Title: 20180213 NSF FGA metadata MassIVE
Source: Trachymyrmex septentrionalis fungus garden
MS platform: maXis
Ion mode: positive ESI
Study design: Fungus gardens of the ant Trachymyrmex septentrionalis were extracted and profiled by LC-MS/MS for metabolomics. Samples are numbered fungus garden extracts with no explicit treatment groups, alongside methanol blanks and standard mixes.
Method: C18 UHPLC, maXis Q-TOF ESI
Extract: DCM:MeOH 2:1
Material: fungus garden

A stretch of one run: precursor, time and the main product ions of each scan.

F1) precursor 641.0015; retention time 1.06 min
strong (>30%): 602.0291 540.0098 601.9670 603.0203
medium (5-30%): 290.9222 393.9641 300.1462 639.2227 481.1120 532.1327 280.9857 344.0833 293.9871 513.0882

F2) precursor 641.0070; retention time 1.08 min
strong (>30%): 602.0365 640.9999
medium (5-30%): 603.0229 398.1666 639.2101 517.9819 553.9934 308.0027 327.1587 557.2654 622.0098 637.9777 538.0256 313.0479

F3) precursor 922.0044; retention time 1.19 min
strong (>30%): 922.0076
medium (5-30%): 360.8400 427.0754 796.4872 511.4293 186.9147 297.1952 313.1473 325.1813 698.9690 656.4444 687.0483 298.1168 564.0535

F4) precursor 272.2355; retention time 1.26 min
strong (>30%): 227.1742 100.1121 209.1648
medium (5-30%): 228.1781 210.1753
weak (<5%): 117.1414 213.1095 235.1448 220.8153 177.1015 101.1173 134.9377 227.1373 170.0825

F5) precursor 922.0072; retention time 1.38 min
strong (>30%): 922.0037
medium (5-30%): 811.1679 833.1282 797.9175 778.9886 339.0860 868.5393 283.1068 539.9901 854.9738 494.9516 424.0359 904.6761 468.9746

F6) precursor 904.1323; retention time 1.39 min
strong (>30%): 283.1083 644.0135
medium (5-30%): 284.1064 749.0428 531.4141 622.0349 697.9811 792.1534 430.0969 644.9873 659.1071 419.1038 653.0640 543.0414

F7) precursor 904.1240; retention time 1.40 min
strong (>30%): 644.0070
medium (5-30%): 283.1027 645.0227 284.1113 472.9675 667.6443 622.0032 705.7418 720.7880 799.8393 368.0080 546.9421 817.9841 702.1418

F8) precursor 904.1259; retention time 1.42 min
strong (>30%): 644.0084
medium (5-30%): 283.1058 237.1062 645.0009 641.8987 699.9395 645.0313 288.1149 841.9278 228.0294 369.0736 711.9713 343.0255 645.3610

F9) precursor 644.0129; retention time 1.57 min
strong (>30%): 602.0414 603.0181 619.9536 274.9316 330.0273 355.0604 307.0767 226.9377
medium (5-30%): 542.3406 639.9664 374.0223 601.9842 617.9639 640.0308

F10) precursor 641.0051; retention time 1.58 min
strong (>30%): 602.0049 602.0378 582.0250
medium (5-30%): 212.9663 384.0888 396.8513 583.3543 581.9791 319.1130 445.1471 446.2138 542.0383 604.0364 539.9901

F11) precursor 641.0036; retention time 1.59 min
strong (>30%): 602.0199 603.0161 622.0251
medium (5-30%): 538.8289 171.9446 284.9510 232.9200 421.9452 445.2425 616.4313 602.2011 465.7718 415.8817 602.9285

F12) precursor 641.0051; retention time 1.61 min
strong (>30%): 602.0197
medium (5-30%): 603.0262 641.0046 572.1409 448.8658 319.9933 550.7454 631.5061 441.9942 125.0319 456.7270 560.1550 389.8369 436.9551

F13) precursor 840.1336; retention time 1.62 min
strong (>30%): 644.0174
medium (5-30%): 645.0206 220.1141 303.8555 646.0117 475.5060 524.2064 695.9371 426.7799 371.9445 712.0023 405.1069 605.0200
weak (<5%): 590.1411

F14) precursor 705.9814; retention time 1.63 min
strong (>30%): 705.9755 644.0186 602.0220 685.9723
medium (5-30%): 603.0260 112.9892 582.0086 102.9682 394.4760 351.9612 644.9830 378.1629 315.1492 624.0421

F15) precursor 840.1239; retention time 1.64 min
strong (>30%): 644.0103
medium (5-30%): 600.0151 793.0492 602.0367 364.7121 252.7943 596.0450 355.2150 645.0154 162.0094 545.0698 544.8996 805.7733 535.6493

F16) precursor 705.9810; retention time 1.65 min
strong (>30%): 705.9814 602.0317 644.0070
medium (5-30%): 622.0294 280.0543 386.9806 522.7116 582.0096 473.4454 260.9403 463.1864 339.0732 397.0221 432.0215

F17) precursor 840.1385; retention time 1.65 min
strong (>30%): 644.0115
medium (5-30%): 382.4394 563.8860 645.0094 646.0174 804.0276 824.8399 342.9206 433.7448 215.9913 424.1104 424.4621
weak (<5%): 436.7589

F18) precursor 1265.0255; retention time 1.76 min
strong (>30%): 644.0193
medium (5-30%): 645.0226 817.8450 232.9319 733.9993 422.9442 250.9189 1025.0853 622.0464 955.8334 1125.3806 1219.6833 1239.6516 646.0192

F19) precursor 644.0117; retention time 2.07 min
strong (>30%): 644.0065 602.0303
medium (5-30%): 582.0153 626.0084 603.0275 517.9848 617.9818 309.9906 637.9684 428.9774 521.9924 542.0078 455.8029 600.9312

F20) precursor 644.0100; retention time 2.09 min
strong (>30%): 602.0378 582.0283
medium (5-30%): 366.1547 637.9155 270.9572 604.0172 259.0993 248.8894 563.0367 619.9860 455.9385 518.0186 472.7359 515.9195

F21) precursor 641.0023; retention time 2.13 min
strong (>30%): 602.0160
medium (5-30%): 228.1297 469.2784 620.3545 238.0830 384.1091 502.5867 504.6853 478.7241 527.0731 373.9733 538.6693 583.0326 540.0020

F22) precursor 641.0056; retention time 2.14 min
strong (>30%): 602.0286 603.0178
medium (5-30%): 540.0032 641.0134 396.9602 584.9603 500.0114 189.0473 518.0065 473.1138 539.1243 398.2089 471.2078 637.9596

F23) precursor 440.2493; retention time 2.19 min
strong (>30%): 212.1031
medium (5-30%): 264.1354 156.0234 186.9690 278.1423 310.1252 339.2170 115.0865 230.1075 293.9010 311.1471 183.1134 196.0489 214.9200

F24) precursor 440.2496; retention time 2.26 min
strong (>30%): 212.1041 184.1054 171.0822
medium (5-30%): 424.1134 230.1115 211.1426 143.0792 150.0152 183.1527 297.1815 325.1943 327.1664 212.0711 171.0603

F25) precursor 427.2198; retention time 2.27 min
strong (>30%): 215.1387
medium (5-30%): 216.1514 169.1379 215.1767 292.1333 264.1310 333.1648 193.0970 157.1294 130.0503 227.1052 375.2245 285.0226 244.1157

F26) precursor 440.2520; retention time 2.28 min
strong (>30%): 212.1014 184.1079 196.0578
medium (5-30%): 125.0781 309.1552 337.0526 290.0473 211.1523 440.2499 258.1687 327.1761 195.0704 385.8038 184.1515

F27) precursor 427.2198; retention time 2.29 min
strong (>30%): 215.1391 140.0707
medium (5-30%): 169.1322 392.1955 216.1496 257.0786 185.0884 215.2163 213.0902 264.1373 100.0720 195.0842 167.0904 141.1032

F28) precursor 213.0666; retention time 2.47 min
strong (>30%): 185.0697 167.0612 186.0723
medium (5-30%): 140.0513 195.0586 185.0459 213.0679 114.0909 168.0413 167.0302 167.9971 154.1305 168.0719 142.1761

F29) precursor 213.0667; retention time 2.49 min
strong (>30%): 185.0698 167.0632
medium (5-30%): 186.0766 168.0621 140.0492
weak (<5%): 167.0927 187.0746 138.1315 175.0932 140.0273 140.1668 139.1214 185.1194 141.0515

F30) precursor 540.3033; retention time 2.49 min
strong (>30%): 167.1561 217.1214 223.1441 195.1475
medium (5-30%): 324.1936 98.0961 169.1364 199.1478 245.1185 377.2117 313.1596 110.0741 273.1470 201.0676

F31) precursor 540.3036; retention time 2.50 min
strong (>30%): 223.1438 217.1200 167.1540 195.1528
medium (5-30%): 324.1924 540.2980 215.1447 167.0819 211.1476 224.1499 199.1045 263.0311 139.0887 100.0753

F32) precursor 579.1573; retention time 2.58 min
strong (>30%): 301.0708
medium (5-30%): 302.0748 301.1025 347.1762 577.2407 415.0721 462.2427 410.1637 165.0330 349.2279 308.0465 479.0425 298.1663 365.1845

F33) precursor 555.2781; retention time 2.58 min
strong (>30%): 201.1242 212.1031 327.1657 213.0926 230.1202
medium (5-30%): 184.1093 116.0701 97.0718 141.0987 167.0848 186.0448 310.1462 261.0235 211.1101

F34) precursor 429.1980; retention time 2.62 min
strong (>30%): 197.1293 225.1192 198.1311
medium (5-30%): 205.0869 170.0460 152.1050 159.0772 129.0635 340.1743 141.0670 322.1065 171.0515 195.0742 138.0674

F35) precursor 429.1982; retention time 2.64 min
strong (>30%): 197.1290
medium (5-30%): 183.1107 225.1269 145.0618 205.0865 169.0589 156.0639 155.0844 290.0224 261.0941 290.1013 198.1285 120.0338 143.0356

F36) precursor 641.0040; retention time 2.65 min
strong (>30%): 602.0186 212.1038
medium (5-30%): 327.1638 603.0192 213.0633 328.1667 253.1091 292.1601 602.0685 567.2446 122.9892 411.1562 242.1912 203.0664

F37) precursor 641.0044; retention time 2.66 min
strong (>30%): 602.0200 212.1042 327.1639
medium (5-30%): 603.0272 604.0257 538.0261 639.2865 597.9597 279.1630 518.9952 230.1161 275.0150 369.2168 318.9903

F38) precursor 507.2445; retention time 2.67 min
strong (>30%): 213.0827 185.0892 196.0621
medium (5-30%): 243.1147 171.0753 125.0704 221.1296 149.0265 402.2210 279.1356 173.0931 186.0893 393.1400 404.0928

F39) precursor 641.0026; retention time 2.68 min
strong (>30%): 602.0228 212.1038 327.1628
medium (5-30%): 310.1387 640.9976 248.9238 359.1709 603.0181 459.0830 513.0355 412.0621 296.2039 455.9298 399.0911

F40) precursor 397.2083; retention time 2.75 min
strong (>30%): 183.1501 229.1547 169.0607 266.1133
medium (5-30%): 183.0778 267.1218 127.0879 184.0844 230.1651 96.0469 102.0704 116.0753 183.8330 351.1936

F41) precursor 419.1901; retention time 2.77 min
strong (>30%): 306.1059 419.1889
medium (5-30%): 307.1076 211.1458 306.1443 303.1328 118.0302 278.1058 321.1352 137.0254 306.0547 172.0515 370.0478 162.0583

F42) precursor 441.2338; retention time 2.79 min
strong (>30%): 229.1554
medium (5-30%): 140.0750 213.0822 184.1507 112.0694 199.1090 233.1391 209.1322 416.0911 230.1783 183.1481 169.1298 156.0658 290.2124

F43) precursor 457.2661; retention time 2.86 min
strong (>30%): 169.1317 181.0975 199.1088
medium (5-30%): 227.1046 102.0565 197.1309 209.0972 439.2432 281.1659 223.0853 440.2801 194.9908 249.0982 373.1406

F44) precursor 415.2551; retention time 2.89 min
strong (>30%): 255.0652
medium (5-30%): 202.1051 216.1200 256.0690 249.2195 145.0475 217.1258
weak (<5%): 295.2058 170.1385 201.1030 170.0576 133.0852 203.1196 230.1076

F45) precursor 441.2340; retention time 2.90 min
strong (>30%): 229.1548
medium (5-30%): 140.0701 230.1561 167.0814 155.0842 185.0947 150.0557 183.0784 438.2363 365.2192 439.2511 195.0789 122.0585 113.0557

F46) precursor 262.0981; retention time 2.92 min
strong (>30%): 262.0970 217.0729
medium (5-30%): 218.0782 245.0853 190.0787 109.0393 220.0977 166.0652 214.9330 176.0222 211.0367 165.0167 170.0464 189.1029

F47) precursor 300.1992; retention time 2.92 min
strong (>30%): 202.1071 216.1214 123.1174 159.0636 102.0927
medium (5-30%): 143.0923 217.1234 124.1210 284.2056 258.0304 171.0835 206.1476 145.0476 271.0872

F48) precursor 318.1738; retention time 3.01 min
strong (>30%): 217.1213 181.1006 209.0922 199.1082 296.1620 211.1465 314.1712 183.1507
medium (5-30%): 182.1038 207.1007 191.0838 276.1821 181.0728 239.1181

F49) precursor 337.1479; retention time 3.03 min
strong (>30%): 306.1480 315.1353 287.1229 225.1035 301.1445 179.1189 331.2157 324.1067 288.1047 260.1384 238.1330 240.1247 241.0882 289.1206

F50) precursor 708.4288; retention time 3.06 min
strong (>30%): 213.1295 397.2494 629.2690 496.3128 296.1999 298.1787 497.3182
medium (5-30%): 708.4188 396.2574 705.9842 630.2726 280.1640 169.1320 343.1255

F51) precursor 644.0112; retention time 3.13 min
strong (>30%): 602.0184 644.0125
medium (5-30%): 603.0214 540.0154 307.9843 622.0331 458.9901 218.0818 248.9827 377.0923 448.1768 300.9766 518.0424 584.0264

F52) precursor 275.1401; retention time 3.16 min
strong (>30%): 121.0667 150.0891
medium (5-30%): 151.0944 122.0714 198.0784 135.0818 231.0853 98.0601 240.0501 123.0833 275.1385 243.1150 121.1441 155.0789

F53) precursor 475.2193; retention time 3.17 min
strong (>30%): 263.1396 140.0691
medium (5-30%): 260.0328 136.0830 112.0383 340.7065 274.1189 354.1630 144.0688 235.1101 244.1371 120.0442 148.1372 259.1286

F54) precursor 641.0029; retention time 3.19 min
strong (>30%): 602.0220
medium (5-30%): 641.0001 524.0846 540.0061 603.0243 528.9029 376.1974 499.0504 245.1317 625.2889 399.2014 227.1151 262.0851 601.9352

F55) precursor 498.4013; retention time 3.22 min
strong (>30%): 453.3453 210.1492
medium (5-30%): 226.1949 435.3331 209.1700 326.2807 454.3421 433.2060 228.1624 336.2237 129.0673 194.1367 450.2377 253.0201

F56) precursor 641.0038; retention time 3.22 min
strong (>30%): 602.0267
medium (5-30%): 314.1716 601.9565 336.1701 309.9922 495.1783 393.9744 510.1142 257.0968 504.4112 565.4067 280.1610 358.9513 396.1661

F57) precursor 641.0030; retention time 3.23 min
strong (>30%): 602.0234 603.0236
medium (5-30%): 133.0839 518.0052 641.0071 134.1023 582.0221 632.0112 196.1572 177.1112 525.2122 446.0439 593.0502 357.2156

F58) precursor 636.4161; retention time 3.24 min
strong (>30%): 314.1741 217.1194
medium (5-30%): 315.1719 419.2250 617.3267 250.1549 636.4104 391.2346 126.0584 294.1855 296.1644
weak (<5%): 320.2229 167.1199 195.1091

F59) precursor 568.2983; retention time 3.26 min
strong (>30%): 169.1337 338.1413
medium (5-30%): 328.2261 241.0853 227.1043 197.1367 329.2248 310.2279 167.0873 230.1121 229.1559 438.1978 509.8363 462.2240

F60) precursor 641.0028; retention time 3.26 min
strong (>30%): 602.0143
medium (5-30%): 604.0151 540.0012 406.0524 341.0855 387.1162 245.0836 622.0366 518.0013 298.0724 568.3408 212.1413 601.9473 379.6523

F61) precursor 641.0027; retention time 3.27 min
strong (>30%): 602.0172
medium (5-30%): 603.0479 622.0123 582.0286 541.9945 640.9998 603.0030 369.2160 531.2122 283.0998 562.0270 326.1661 584.2529 475.1505

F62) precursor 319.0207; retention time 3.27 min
strong (>30%): 319.0238
medium (5-30%): 235.0153 110.0083 219.9922 111.0067 161.0969 237.1700 285.9977 300.1200 280.0302 155.9897 147.0437 241.1016 185.0753

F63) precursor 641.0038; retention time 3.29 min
strong (>30%): 602.0225
medium (5-30%): 603.0266 640.9985 623.7130 332.1868 426.2376 638.3010 452.4819 328.9863 517.5516 536.2603 318.1673 168.1380 582.0302

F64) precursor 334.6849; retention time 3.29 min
strong (>30%): 201.1269 212.1021 229.1563
medium (5-30%): 201.0945 229.1298 195.0754 293.1455 167.0866 141.1043 98.0364 183.1140 196.0863 311.0997 272.0609

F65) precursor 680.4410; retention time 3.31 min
strong (>30%): 270.1448 233.1266 408.1837
medium (5-30%): 173.0924 680.4385 261.1228 417.2120 275.1499 360.1641 678.2717 351.2099 127.0495 131.0649 391.1822

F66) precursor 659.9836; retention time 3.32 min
strong (>30%): 657.3706 658.3769
medium (5-30%): 602.0240
weak (<5%): 334.1127 303.1725 658.4786 517.7376 641.0000 220.9463 305.0950 517.9157 603.0424 412.2350 140.0344

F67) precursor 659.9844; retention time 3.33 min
strong (>30%): 657.3680 658.3729
medium (5-30%): 658.3265 532.2880 353.1231 202.1363 320.0916 409.2507 413.2195 229.1588 358.0177 601.2094 130.0479 638.9941

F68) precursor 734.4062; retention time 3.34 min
strong (>30%): 413.2409
medium (5-30%): 268.1665 296.1628 414.2372 316.1841 317.1889 717.3973 391.2297 393.1606 599.3203 716.4205 395.2312 278.1476 419.2287

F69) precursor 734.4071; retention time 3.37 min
strong (>30%): 413.2401
medium (5-30%): 296.1597 316.1788 395.2287 391.2353 414.2584 419.2225 317.1812 269.1667 716.3926 617.3277 294.1768 396.2312 526.3186

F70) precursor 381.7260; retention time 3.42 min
strong (>30%): 133.0854 303.1082 359.6942 196.1124 177.1138 328.6638 221.1446 287.1312 361.2594 337.2307 380.1879 359.1894 249.9652 338.2023

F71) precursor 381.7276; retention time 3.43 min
strong (>30%): 173.0828 189.0481 188.1034 222.0723 177.1088 322.1664 337.0843 146.0257 219.1049 133.0732 172.0329 307.6752 313.2109 115.9714

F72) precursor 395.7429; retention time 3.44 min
strong (>30%): 235.1240 337.1544 219.1357 209.1242 300.1271 140.0714 182.1005 187.1116 330.1604 335.1501 262.0819 272.1014 185.0622 295.0818

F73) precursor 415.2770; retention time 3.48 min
strong (>30%): 289.0117 133.0907 339.0249 413.3644 147.0753 373.0270 169.0795 172.0494 370.0659 208.0846 217.0860 292.9728 358.9092 296.0811

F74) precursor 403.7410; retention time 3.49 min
strong (>30%): 323.1397 340.1251 381.2058 133.0875 136.9780 167.1026 233.0675 346.0616 341.0436 190.8492 243.0656 133.0716 170.0067 374.1687

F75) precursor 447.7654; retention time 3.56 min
strong (>30%): 133.0881 177.1130
medium (5-30%): 221.1375 240.1160 166.1222 155.1058 321.1262 391.2010 136.0789 359.1925 146.0908 188.0349 293.1330 314.0331

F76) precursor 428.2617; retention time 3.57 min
strong (>30%): 133.0871
medium (5-30%): 102.0688 177.1060 166.1172 425.2331 124.0815 256.1139 131.0684 264.0827 232.0958 147.0371 258.0642 207.0490 357.1065

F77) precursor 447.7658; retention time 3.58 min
strong (>30%): 133.0867 177.1131 166.0898
medium (5-30%): 328.1615 277.0981 339.1396 221.1359 391.1518 217.1142 425.2180 177.0926 124.0796 321.1480 333.0625

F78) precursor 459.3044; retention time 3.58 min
strong (>30%): 133.0861 95.0142 281.0114 225.0900 380.1848 206.0491 301.1298 123.1192 215.0376 400.7141 127.0763 231.0833 287.8337 438.1422

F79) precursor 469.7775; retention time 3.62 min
strong (>30%): 177.1136 133.0860 447.2393
medium (5-30%): 144.0746 168.1431 188.1062 155.0962 194.0188 166.0878 102.0706 137.0329 221.1389 238.0725 270.1372

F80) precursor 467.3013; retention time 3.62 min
strong (>30%): 133.0840 177.1142
medium (5-30%): 109.0702 178.1062 124.0809 378.1772 221.1389 111.0755 179.1221 298.1541 437.1924 375.1925 337.1633 285.1945

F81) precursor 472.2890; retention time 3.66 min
strong (>30%): 133.0872
medium (5-30%): 168.1042 124.0813 456.3103 294.1304 220.0337 399.2395 134.0882 312.1560 293.0661 178.1205 216.0620 154.0995 192.1070

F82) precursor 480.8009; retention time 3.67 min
strong (>30%): 133.0853 177.1104
medium (5-30%): 230.1577 134.0917 329.0870 146.0916 229.1588 201.1153 327.1984 209.1263 184.0817 320.1072 479.2408 251.1216

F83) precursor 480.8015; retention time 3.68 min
strong (>30%): 229.1516 133.0894 326.2129
medium (5-30%): 368.9221 283.1794 135.0852 293.0338 118.9981 230.1434 333.0676 284.1177 394.6751 155.0930 315.2358

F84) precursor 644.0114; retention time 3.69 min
strong (>30%): 644.0125 602.0276
medium (5-30%): 229.9170 617.9729 603.0251 229.1566 270.9225 326.2028 400.1019 360.0737 538.9498 213.1299 123.0280 604.3229

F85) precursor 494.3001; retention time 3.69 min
strong (>30%): 133.0855 177.1075
medium (5-30%): 491.2649 491.7566 102.0672 198.1118 353.0046 124.0869 328.1603 120.0800 420.6872 280.9779 142.1262 136.0761

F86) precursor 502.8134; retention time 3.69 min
strong (>30%): 133.0848 177.1160
medium (5-30%): 219.1252 178.1190 134.0852 340.0175 284.1828 221.1375 212.1243 322.2164 385.0175 144.0770 245.1284 349.1905

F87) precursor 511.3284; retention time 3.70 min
strong (>30%): 133.0871 177.1105
medium (5-30%): 124.0803 221.1406 131.0717 102.0684 199.0906 293.1773 344.1591 262.1163 491.7650 391.1917 167.1083 175.0826

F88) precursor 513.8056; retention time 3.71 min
strong (>30%): 133.0873 177.1107
medium (5-30%): 221.1422 144.0795 266.1625 210.1287 210.1154 102.0654 166.0856 394.0405 270.9309 178.1289 291.1035 116.1085

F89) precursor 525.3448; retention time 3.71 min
strong (>30%): 133.0869 443.1519 362.6799 168.1059 212.1337 325.1492 210.1035 473.0223 159.0989 353.0486 156.0385 365.1808 196.1059 441.2835

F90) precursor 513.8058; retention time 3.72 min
strong (>30%): 133.0863 177.1122
medium (5-30%): 122.0639 333.0451 264.1346 481.2971 332.6776 235.1235 365.1725 102.0651 288.9263 240.1060 468.0121 182.0581

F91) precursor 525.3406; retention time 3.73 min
strong (>30%): 133.0874 177.1096
medium (5-30%): 199.1315 125.0819 102.0707 216.0845 242.1940 239.1515 294.1482 464.1609 330.0526 246.0853 205.0968 124.0794
